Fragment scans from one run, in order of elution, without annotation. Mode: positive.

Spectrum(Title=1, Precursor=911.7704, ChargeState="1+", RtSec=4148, mass_to_charge=[95.0846,109.1001,124.9989,184.0711,185.0748,291.2255,577.5135,911.7820], rel=[6,5,3,100,11,3,6,72])

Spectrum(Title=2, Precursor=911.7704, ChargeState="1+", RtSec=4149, mass_to_charge=[502.2922,601.4796,603.4803,629.4774,630.6799,633.6108,651.8485,655.7065,657.4858,683.5872,728.7092,769.8035,778.6880,851.6525,853.1906,868.6904,876.6335,879.1216,884.2090,892.9850,893.7953,894.7289], rel=[32,30,56,65,40,50,48,55,34,48,35,22,22,55,53,22,23,25,28,77,84,100])

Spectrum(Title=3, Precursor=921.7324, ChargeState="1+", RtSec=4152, mass_to_charge=[574.6423,575.6322,576.5915,577.6635,599.6329,600.5957,601.6776,602.6187,603.6324,622.6461,623.6573,624.5938,625.6367,639.6080,649.7455,651.6722,837.8835,862.6871,863.7213,887.8226,904.7390,905.8186], rel=[6,19,30,30,8,24,37,19,18,9,13,8,14,5,5,4,5,4,14,9,8,100])

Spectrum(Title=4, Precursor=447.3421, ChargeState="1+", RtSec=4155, mass_to_charge=[141.0809,143.0264,167.1660,215.1981,233.1971,265.9564,273.2733,289.1651,306.9559,339.2674,389.0663,390.3330,415.2929,429.4240,430.2885,431.1887,438.4176], rel=[48,32,42,19,27,10,47,47,9,41,79,30,23,100,12,66,34])

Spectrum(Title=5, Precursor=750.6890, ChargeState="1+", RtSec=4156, mass_to_charge=[124.9985,184.0711,185.0746,186.0755,361.2684,387.2851], rel=[3,100,26,11,5,11])

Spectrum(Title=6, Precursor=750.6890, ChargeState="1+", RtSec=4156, mass_to_charge=[183.9333,184.9724,316.2581,361.2682,364.3056,387.3622,390.2208,392.4498,451.4882,469.2101,479.4839,493.3450,588.7426,589.6033,609.5891,689.6239,690.4294,691.6582,707.5431,713.9435,732.5366,733.5848], rel=[99,14,11,12,70,35,84,12,46,10,40,14,10,11,31,10,22,16,56,17,100,43])

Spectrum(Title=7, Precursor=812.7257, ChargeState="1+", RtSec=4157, mass_to_charge=[184.0354,207.9096,474.5029,529.4664,530.4866,531.5879,544.5453,556.3895,557.4552,558.5380,570.5759,572.1646,584.5865,585.5490,606.6608,612.5754,626.6055,627.5523,725.5150,753.6986,794.6976,795.5713], rel=[48,23,20,22,53,20,26,18,30,62,17,19,35,22,15,30,16,45,22,100,28,30])

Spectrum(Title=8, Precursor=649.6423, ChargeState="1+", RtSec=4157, mass_to_charge=[147.0829,167.0992,213.1797,243.1801,247.1644,253.2589,261.2502,267.1717,283.2195,285.2166,289.2940,293.2553,297.2862,337.4100,339.4053,385.3707,454.1158,459.3908,525.4591,540.5455,575.6512,593.4550], rel=[21,17,25,14,15,20,27,20,20,37,17,63,16,24,100,16,21,20,29,15,21,31])

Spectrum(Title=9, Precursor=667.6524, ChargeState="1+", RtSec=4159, mass_to_charge=[293.1981,299.2632,311.3564,312.3513,313.3370,379.4237,391.2694,449.4733,459.5461,462.6640,471.3730,489.3987,556.0560,586.6198,597.5570,610.6490,611.7045,622.7399,626.5126,649.7330,650.7086,651.4355], rel=[25,20,98,49,26,25,17,57,17,29,22,46,29,23,21,29,31,28,17,100,34,20])

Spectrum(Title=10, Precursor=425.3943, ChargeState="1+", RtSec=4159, mass_to_charge=[95.1219,99.1341,109.1090,112.9916,123.0400,127.1430,137.1388,141.1212,155.1254,163.0919,169.1010,183.1838,185.2046,217.1763,225.2462,277.2975,281.3195,337.4041,349.2715,369.3107,379.2534,415.2636], rel=[5,40,7,23,4,42,4,22,22,7,23,4,19,5,43,4,100,4,5,5,5,4])

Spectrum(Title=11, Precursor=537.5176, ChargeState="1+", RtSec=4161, mass_to_charge=[113.1133,137.1670,151.0958,181.1450,197.0911,221.2590,225.2493,235.2200,239.2187,263.3038,281.0794,283.3511,381.2742,465.1623,510.3582,519.4467], rel=[39,94,19,45,22,81,100,19,22,73,71,43,16,12,22,27])

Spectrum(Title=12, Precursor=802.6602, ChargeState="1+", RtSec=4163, mass_to_charge=[184.0531,283.1177,374.2863,382.3824,495.5036,502.4427,517.7347,523.5160,546.6281,550.5419,575.5734,577.5624,586.8884,592.6796,593.7976,663.4314,704.7749,740.6243,756.8344,771.3075,775.1458,784.9071], rel=[100,9,11,10,20,15,11,10,14,24,18,16,9,21,16,9,7,8,11,10,10,58])

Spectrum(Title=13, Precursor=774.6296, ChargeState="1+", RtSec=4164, mass_to_charge=[183.9973,517.5301,518.5104,545.5659,546.4642,574.4335,731.6718,756.8058], rel=[100,7,8,4,16,6,4,7])

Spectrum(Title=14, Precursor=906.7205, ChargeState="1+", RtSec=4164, mass_to_charge=[184.0133,283.2611,311.3147,578.5563,598.6135,599.6924,622.6274,623.5269,624.4282,625.7167,626.6612,627.6157,650.3803,652.5599,723.7142,767.8141,846.8071,847.7135,862.6757,887.9827,888.9369,897.0571], rel=[72,44,51,24,19,20,31,98,27,42,53,29,24,23,21,20,55,78,19,65,100,23])

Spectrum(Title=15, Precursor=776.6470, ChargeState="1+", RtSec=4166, mass_to_charge=[184.0169,184.9866,548.5179,591.6996,758.7991,776.6494], rel=[100,6,4,11,7,18])

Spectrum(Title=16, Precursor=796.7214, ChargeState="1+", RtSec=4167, mass_to_charge=[184.0143,468.4190,495.4710,496.4284,497.4316,521.4987,522.4971,523.5012,524.5002,525.4830,549.5139,550.5233,551.5190,577.5949,578.5790,579.5557,607.6693,737.5493,779.6772], rel=[4,3,32,94,77,19,56,80,33,34,20,85,100,10,48,74,4,25,49])

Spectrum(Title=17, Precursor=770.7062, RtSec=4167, mass_to_charge=[184.0712,496.4384,497.4421,523.4662,524.4680,525.4726,553.5032,711.5181], rel=[100,11,11,3,7,12,4,6])

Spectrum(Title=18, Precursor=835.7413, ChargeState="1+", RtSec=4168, mass_to_charge=[95.0844,99.1124,109.1016,112.8537,118.9331,146.9807,153.8099,168.9942,184.0710,207.9992,279.3217,310.0671,598.3875,614.2208,653.6014,777.5923], rel=[5,4,5,4,5,12,4,5,100,5,5,4,4,4,11,9])

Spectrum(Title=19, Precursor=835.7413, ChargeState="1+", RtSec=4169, mass_to_charge=[535.7098,537.5742,551.5978,555.6122,557.6287,559.5698,563.6187,565.7051,569.5695,578.5547,581.5372,583.5370,595.6666,597.6329,609.6146,651.6381,712.7155,777.6182,778.7413,793.6528,819.1765,819.8870], rel=[8,13,9,14,15,8,15,9,15,8,17,20,11,8,15,10,11,100,24,24,40,12])

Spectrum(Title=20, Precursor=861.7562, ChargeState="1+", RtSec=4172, mass_to_charge=[391.4254,439.2122,481.2708,550.9265,552.6946,559.7005,563.4344,581.3328,583.5649,589.6921,605.5920,606.6807,633.7690,634.6829,656.7286,660.4550,661.8364,679.7660,685.5778,806.8289,829.0046,844.8379], rel=[36,40,22,24,20,25,35,88,38,18,83,83,100,86,19,20,25,56,26,45,18,52])

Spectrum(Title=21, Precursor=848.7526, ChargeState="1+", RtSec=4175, mass_to_charge=[509.6162,510.5982,523.6340,535.6398,536.5090,537.5940,538.5511,545.5025,548.5669,549.6003,564.5616,565.4909,567.5676,575.5991,576.5044,577.6429,593.5499,599.7417,621.5156,649.6018,831.7717,848.7501], rel=[32,41,13,41,61,54,100,41,28,34,33,58,19,18,30,67,52,13,51,44,49,50])

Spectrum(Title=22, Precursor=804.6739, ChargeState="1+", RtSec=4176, mass_to_charge=[313.2835,377.0355,521.5565,522.4494,530.5177,531.7074,534.2184,536.5984,548.4878,549.4061,550.5627,575.4816,576.6183,578.5994,603.6553,604.6089,632.6040,688.8396,693.4913,744.7732,768.4143,786.8859], rel=[6,6,21,37,8,6,6,6,70,12,21,28,100,6,38,59,24,6,6,10,10,68])

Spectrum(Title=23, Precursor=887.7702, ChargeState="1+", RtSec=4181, mass_to_charge=[112.1054,123.1157,184.0710,394.1375,469.6508,586.3243,634.5416,647.9461,706.6306,775.6292,842.5809], rel=[3,3,100,3,3,4,3,3,3,3,3])

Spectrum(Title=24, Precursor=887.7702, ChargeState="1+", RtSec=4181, mass_to_charge=[339.2098,557.6136,578.7919,603.4777,606.4594,607.6901,611.5667,631.6943,632.7328,633.6921,634.7175,635.9378,637.5225,661.8245,662.5449,794.9366,808.8660,826.5110,828.7378,830.1027,832.8562,869.9401], rel=[22,19,18,28,23,100,68,30,34,70,83,38,37,20,23,29,26,46,21,72,18,20])

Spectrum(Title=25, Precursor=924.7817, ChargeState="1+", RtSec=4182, mass_to_charge=[575.5757,576.5575,577.6247,601.6281,602.6104,603.6880,623.6508,624.6396,625.5741,626.5682,627.5686,650.5707,651.6221,652.5980,653.5691,889.7913,907.7859], rel=[4,11,12,8,19,23,3,9,16,7,10,3,6,5,7,4,100])

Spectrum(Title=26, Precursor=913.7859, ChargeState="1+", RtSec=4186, mass_to_charge=[95.0847,97.1005,109.1001,184.0711,185.0744,566.5180,633.5323,657.5437,860.4496,913.7759], rel=[6,4,5,100,9,3,7,4,3,95])

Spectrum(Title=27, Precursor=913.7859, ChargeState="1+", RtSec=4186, mass_to_charge=[585.6330,603.5590,631.5548,632.6498,633.6639,634.7134,636.7671,645.6343,657.7191,658.8733,659.7454,661.6195,671.7081,683.6023,685.6075,798.8772,853.6501,871.1266,879.6924,895.0909,895.9285,896.8302], rel=[9,10,34,21,100,22,8,17,45,15,15,9,8,9,10,9,10,9,12,36,17,10])

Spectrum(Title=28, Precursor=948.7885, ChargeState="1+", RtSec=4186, mass_to_charge=[575.5897,599.6620,601.6720,603.6872,625.6097,627.6672,649.5801,651.5637,653.5517,913.9034,931.8380], rel=[4,12,36,7,4,3,32,26,4,8,100])

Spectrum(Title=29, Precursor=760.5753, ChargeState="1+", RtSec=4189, mass_to_charge=[183.9578,337.3404,339.1052,374.2133,395.0712,448.6628,451.0630,453.1860,486.4756,494.6902,509.2833,523.5826,567.2012,593.5089,616.8813,629.1747,732.1881,737.9305,738.5398,741.8564,742.8457,744.8688], rel=[100,29,36,18,73,24,21,20,62,16,59,23,17,23,38,33,30,35,44,23,96,21])

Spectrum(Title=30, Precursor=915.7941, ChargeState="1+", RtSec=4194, mass_to_charge=[95.0844,184.0709,185.0744,915.8035], rel=[4,100,10,35])

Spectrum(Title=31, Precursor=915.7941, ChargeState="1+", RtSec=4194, mass_to_charge=[573.6988,581.6356,599.6459,604.6949,611.6369,612.4819,616.5848,619.6606,631.3782,633.5093,634.5917,635.5149,637.5529,647.6045,659.5782,661.5961,673.7240,855.9294,872.7104,879.9187,897.7644,898.8324], rel=[8,9,10,9,15,8,11,7,9,39,20,13,12,27,13,10,10,46,7,12,70,100])

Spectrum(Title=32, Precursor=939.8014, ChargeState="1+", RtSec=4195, mass_to_charge=[291.2452,347.2687,492.3456,593.5829,611.5792,613.3918,629.4803,631.5315,633.5940,634.4901,641.5953,655.5359,656.3627,657.5325,659.3633,671.6110,683.6173,685.5925,878.6334,921.1299,922.0605,922.9431], rel=[34,38,16,14,22,15,14,100,52,18,15,38,19,27,20,16,42,13,22,66,44,21])

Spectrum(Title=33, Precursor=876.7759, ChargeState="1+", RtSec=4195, mass_to_charge=[571.5304,573.6096,575.5786,576.5513,577.5868,578.6230,579.6991,595.5444,597.5349,599.5568,601.6700,602.7000,603.6826,604.5964,605.6193,621.5352,623.5270,649.5780,817.6183,841.9337,858.9100,859.8429], rel=[9,9,19,12,33,11,8,85,100,41,8,8,14,8,7,63,49,6,35,6,7,50])

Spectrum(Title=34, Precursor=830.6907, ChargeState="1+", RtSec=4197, mass_to_charge=[183.9824,510.7485,545.5948,550.5231,573.6071,574.5365,602.6694,619.3202,621.4396,663.0067,696.9253,736.5537,799.0425,812.8534], rel=[100,6,5,4,20,41,5,5,4,6,3,7,4,20])

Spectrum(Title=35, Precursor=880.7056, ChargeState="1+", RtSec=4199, mass_to_charge=[183.9855,572.6100,573.4209,575.6301,576.6093,595.6078,596.6516,597.5751,598.7112,599.4996,600.6113,601.6086,602.6323,621.6880,622.5829,623.5880,624.5452,625.6210,626.6187,820.7258,821.6637,862.8269], rel=[98,5,5,5,4,10,28,61,42,28,30,30,9,6,20,38,28,16,11,33,100,8])

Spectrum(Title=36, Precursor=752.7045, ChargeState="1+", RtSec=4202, mass_to_charge=[361.2493,364.3313,392.2154,453.4226,467.4365,479.4134,481.3911,493.4704,507.4564,535.5288,563.5255,577.5433,733.8212,735.0076,735.7242], rel=[4,6,21,29,12,100,11,4,16,9,36,5,7,24,68])

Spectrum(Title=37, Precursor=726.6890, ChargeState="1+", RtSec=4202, mass_to_charge=[363.3929,364.3870,365.4482,390.3868,409.4928,425.4018,427.4705,453.5127,460.4524,467.5648,471.0097,481.5204,509.5036,537.7001,585.5359,665.6946,666.7367,667.6230,683.7416,707.7845,708.7433,709.6948], rel=[17,36,8,13,6,7,42,30,8,6,6,6,11,13,6,10,10,21,6,17,100,59])

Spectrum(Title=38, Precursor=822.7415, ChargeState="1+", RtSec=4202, mass_to_charge=[150.9118,184.0279,309.3736,334.3500,388.4096,407.2421,498.0977,520.3512,521.5735,523.5092,524.6749,538.6505,549.5818,551.7330,552.5349,577.6395,584.5981,605.6509,705.4495,725.7347,763.7570,805.8821], rel=[14,24,15,16,23,18,14,25,17,69,28,21,100,50,37,80,21,14,15,22,91,15])

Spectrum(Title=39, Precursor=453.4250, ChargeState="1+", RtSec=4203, mass_to_charge=[95.0514,97.1166,111.1090,123.1347,127.1451,137.1429,141.1119,151.1663,155.1975,165.1835,169.1742,173.2054,183.1188,197.1544,211.2375,213.1820,225.1638,239.2139,263.2686,281.3276,327.0330,411.1544], rel=[14,7,11,29,25,12,52,4,59,5,24,10,22,93,8,38,76,16,40,100,9,3])

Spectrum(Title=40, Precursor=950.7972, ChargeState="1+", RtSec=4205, mass_to_charge=[311.3145,312.3288,339.2713,340.3533,601.5896,602.5890,603.6139,604.5981,605.5816,628.5970,629.5779,649.6230,650.5606,651.5688,915.7930,932.7347,933.8529], rel=[6,4,3,4,4,10,43,100,88,3,4,7,23,38,7,8,77])

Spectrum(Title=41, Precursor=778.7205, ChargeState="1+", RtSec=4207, mass_to_charge=[141.9503,177.7878,184.0711,185.0747,186.0750,264.2992,274.8688,308.3854,434.8770,505.5660,507.5663,535.1361,539.6106,549.7382,602.5875,767.3054], rel=[4,4,100,21,11,4,4,4,5,4,4,5,5,4,4,4])

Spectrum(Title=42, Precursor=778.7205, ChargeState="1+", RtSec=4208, mass_to_charge=[184.1180,397.7686,464.8752,488.8280,507.5623,520.6219,521.6542,524.7072,654.7572,694.9659,721.1285,750.9630,755.2607,760.5503,772.2316], rel=[15,17,12,19,17,56,10,82,100,34,19,28,33,35,42])

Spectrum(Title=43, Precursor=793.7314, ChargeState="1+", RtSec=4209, mass_to_charge=[291.0411,295.0358,329.3282,363.2234,377.3740,505.2961,511.3845,537.5411,539.7040,541.7072,550.5836,573.6622,614.0872,633.2269,647.7791,648.6530,651.8502,669.6337,683.0724,695.6904,735.5911,793.7205], rel=[20,12,9,8,15,8,13,39,16,18,23,11,30,18,63,18,10,42,14,33,57,100])

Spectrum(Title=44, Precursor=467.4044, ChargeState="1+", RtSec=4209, mass_to_charge=[123.1133,125.1321,151.1070,155.1435,156.1312,165.2114,183.2013,211.2029,221.1915,239.1984,257.2287,295.2901,313.3322,387.4337,407.2426,409.5052,449.2585,451.6848,458.9452], rel=[16,9,9,77,6,6,5,8,18,100,3,7,4,3,8,13,4,4,4])

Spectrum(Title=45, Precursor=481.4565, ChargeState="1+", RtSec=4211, mass_to_charge=[109.0862,111.0816,113.0399,125.0912,127.1277,135.1115,141.1043,155.2008,169.1407,183.1781,193.1529,195.2481,197.1509,211.2548,225.1608,241.2008,253.2903,263.3310,290.1626,291.3186,308.3524,309.2740], rel=[23,20,54,14,54,11,37,42,25,51,14,12,18,27,97,36,37,68,62,59,72,100])

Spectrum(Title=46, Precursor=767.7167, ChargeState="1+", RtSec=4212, mass_to_charge=[221.1459,281.2778,369.3715,468.4846,504.2881,517.6650,621.7802,626.7269,643.4349,644.3948,655.4167,666.0908,669.5393,697.7108,708.5767,709.7722,723.8153,731.6702,739.9006,749.8317,750.7362,767.7069], rel=[5,4,6,6,6,6,8,5,7,6,6,4,5,5,27,25,6,8,6,15,15,100])

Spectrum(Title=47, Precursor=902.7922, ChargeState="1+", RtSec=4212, mass_to_charge=[563.5867,564.6105,571.6125,590.6237,597.6392,599.6759,601.5861,602.6320,603.6160,604.6200,605.6901,619.6901,621.5776,623.5815,625.5570,646.6022,647.6145,649.6753,843.6681,867.8507,884.8252,885.8737], rel=[17,28,21,9,21,41,16,18,91,12,17,9,100,53,37,10,50,20,41,12,9,88])

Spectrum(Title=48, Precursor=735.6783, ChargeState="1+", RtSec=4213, mass_to_charge=[184.0474,453.4557,467.4339,479.4925,481.5106,493.5252,507.5604,535.5729,563.5917,591.6482,717.4802], rel=[6,20,24,100,3,4,6,4,92,9,4])

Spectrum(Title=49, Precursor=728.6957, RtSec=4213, mass_to_charge=[337.2661,339.3514,364.3304,390.4050,392.3026,441.2346,454.8563,531.4719,555.5771,587.7080,640.9738,652.5636,668.6533,669.5254,670.5048,671.7720,693.6534,709.7716,710.6489,711.6520,712.6429,717.1377], rel=[4,25,3,100,10,3,4,3,4,12,4,8,8,16,10,7,4,9,61,32,10,4])

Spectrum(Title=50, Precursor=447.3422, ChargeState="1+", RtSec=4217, mass_to_charge=[135.0652,199.2543,259.0312,265.1568,277.2503,289.2962,303.2860,307.2025,321.3926,324.1953,417.4111,429.4659,430.3971,431.2406], rel=[12,22,7,13,13,100,18,13,12,17,24,37,46,30])

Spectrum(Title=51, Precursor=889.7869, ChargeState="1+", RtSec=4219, mass_to_charge=[339.3544,465.5252,536.3736,551.7145,552.5474,553.6385,569.7159,577.5241,578.6605,591.7764,595.4913,607.6890,609.5818,611.6165,613.5628,623.5741,633.7860,634.7073,635.5827,663.6048,808.7755,831.8135], rel=[38,25,25,32,26,28,31,22,55,28,26,23,100,64,32,54,50,59,51,35,22,40])

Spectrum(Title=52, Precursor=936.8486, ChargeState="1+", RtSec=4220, mass_to_charge=[283.2256,311.3347,312.3848,371.2980,487.1790,523.6214,589.6637,591.5521,605.7302,615.4592,651.6151,653.6187,654.6284,683.5139,710.5190,740.7173,790.3197,824.8595,866.8658,877.6119,918.7498,919.9449], rel=[52,100,67,15,15,13,36,19,22,26,21,17,14,15,14,19,13,16,16,17,45,35])

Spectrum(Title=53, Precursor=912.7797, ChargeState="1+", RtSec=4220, mass_to_charge=[563.7517,587.6252,589.6556,599.6321,601.6608,603.6083,613.6716,615.7076,617.6724,627.6199,641.6471,877.9359,895.7739,896.5769], rel=[3,6,9,14,12,29,30,19,13,13,4,11,100,3])

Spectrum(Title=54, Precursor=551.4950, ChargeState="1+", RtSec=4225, mass_to_charge=[121.0706,123.0541,135.0497,137.0138,151.1255,211.1644,212.1632,220.2082,221.1352,237.1870,238.1886,239.1566,240.1418,247.2037,248.2814,265.1929,266.2318,267.2407,314.2169,322.2274,476.5172,495.3489], rel=[6,16,10,12,7,24,18,8,12,16,24,100,16,8,9,31,42,14,11,9,7,18])

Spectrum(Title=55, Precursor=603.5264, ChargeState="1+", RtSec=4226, mass_to_charge=[135.0414,149.0654,151.1570,165.1162,177.0899,247.2078,265.2331,321.2629,339.2642,529.5104,547.5769], rel=[6,5,4,4,3,23,100,26,28,19,5])

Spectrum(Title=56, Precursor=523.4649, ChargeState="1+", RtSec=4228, mass_to_charge=[123.0188,193.0695,211.2289,221.1532,239.2383,294.3397], rel=[24,4,59,5,100,3])

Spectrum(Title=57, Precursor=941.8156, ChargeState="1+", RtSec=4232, mass_to_charge=[491.7271,559.1910,614.6842,622.7754,640.6009,643.3984,645.5978,657.6578,659.6110,661.5625,673.5225,685.6802,714.6707,759.1116,764.9263,880.9843,881.9629,883.5212,921.6593,923.0199,923.8512,936.8958], rel=[30,27,26,37,24,25,41,23,100,79,29,81,22,45,23,21,34,33,24,66,95,29])

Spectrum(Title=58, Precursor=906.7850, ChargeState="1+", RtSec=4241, mass_to_charge=[95.0846,109.1001,124.9985,184.0712,265.2498,601.5126,602.5154,603.5270,604.5314,623.4938,624.4966,625.5086,626.5123], rel=[5,3,4,100,5,20,21,10,11,27,29,11,11])

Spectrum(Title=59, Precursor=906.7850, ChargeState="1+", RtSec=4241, mass_to_charge=[597.5560,598.5596,599.6073,600.6162,601.6123,602.6484,603.6359,621.6602,623.6123,624.5585,625.5562,626.5918,627.5804,649.5900,650.5692,651.6145,652.6274,906.7761], rel=[3,2,5,3,4,4,2,2,54,38,25,16,2,5,4,2,2,100])

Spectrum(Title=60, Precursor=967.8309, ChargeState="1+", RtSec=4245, mass_to_charge=[560.5198,563.6361,575.5912,657.6041,659.7355,669.7043,685.6201,686.5707,711.6036,755.8491,850.4879,878.6873,879.8783,894.1139,906.0229,907.7053,910.5067,911.6948,913.6238,949.1044,950.1329,951.1638], rel=[14,22,18,26,33,22,36,17,52,18,21,15,15,18,29,63,35,33,18,73,100,22])

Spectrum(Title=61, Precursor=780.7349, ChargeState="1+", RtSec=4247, mass_to_charge=[210.8128,497.4835,597.5603,634.0074,696.8672,721.7550,737.6298,755.9126,757.8066,762.5685,763.7877,769.5767], rel=[8,32,26,44,18,18,69,9,42,100,44,24])

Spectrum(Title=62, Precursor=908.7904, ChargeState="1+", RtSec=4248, mass_to_charge=[597.6838,598.4939,599.5743,600.5525,601.6922,602.5677,603.6567,604.7238,622.6443,623.6742,624.6008,625.5969,626.6146,627.5726,628.5881,629.7167,650.6189,651.5688,652.5698,653.6147,890.9520,891.9393], rel=[10,10,25,17,30,16,12,7,12,40,56,100,65,36,17,15,21,39,22,11,9,9])

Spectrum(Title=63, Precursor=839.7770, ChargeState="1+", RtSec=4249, mass_to_charge=[261.2395,289.3133,313.2720,317.2149,341.7346,369.3929,499.4830,509.5561,517.4437,525.5155,527.5980,529.6445,545.5187,555.8203,565.6907,583.6379,585.6149,597.5455,611.6239,779.2500,796.4827,821.9014], rel=[36,59,54,10,9,12,34,90,13,11,100,8,62,13,9,11,18,26,33,10,9,31])

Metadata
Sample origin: Homo sapiens
MS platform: LTQ Orbitrap Velos
Study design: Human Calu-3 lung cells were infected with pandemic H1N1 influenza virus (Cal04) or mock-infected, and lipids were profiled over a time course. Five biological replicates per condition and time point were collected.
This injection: treatment: pandemic H1N1 influenza virus (Cal04); time: 12 h; strain: Calu-3; material: cultured lung cells, lipid extract; method: lipidomics LC-MS/MS, positive mode, C18 column, LTQ Orbitrap Velos; extract: MPLEx chloroform/methanol, organic phase (lipids)
Data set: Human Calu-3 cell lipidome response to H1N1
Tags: omics, lipidomics, H7N9
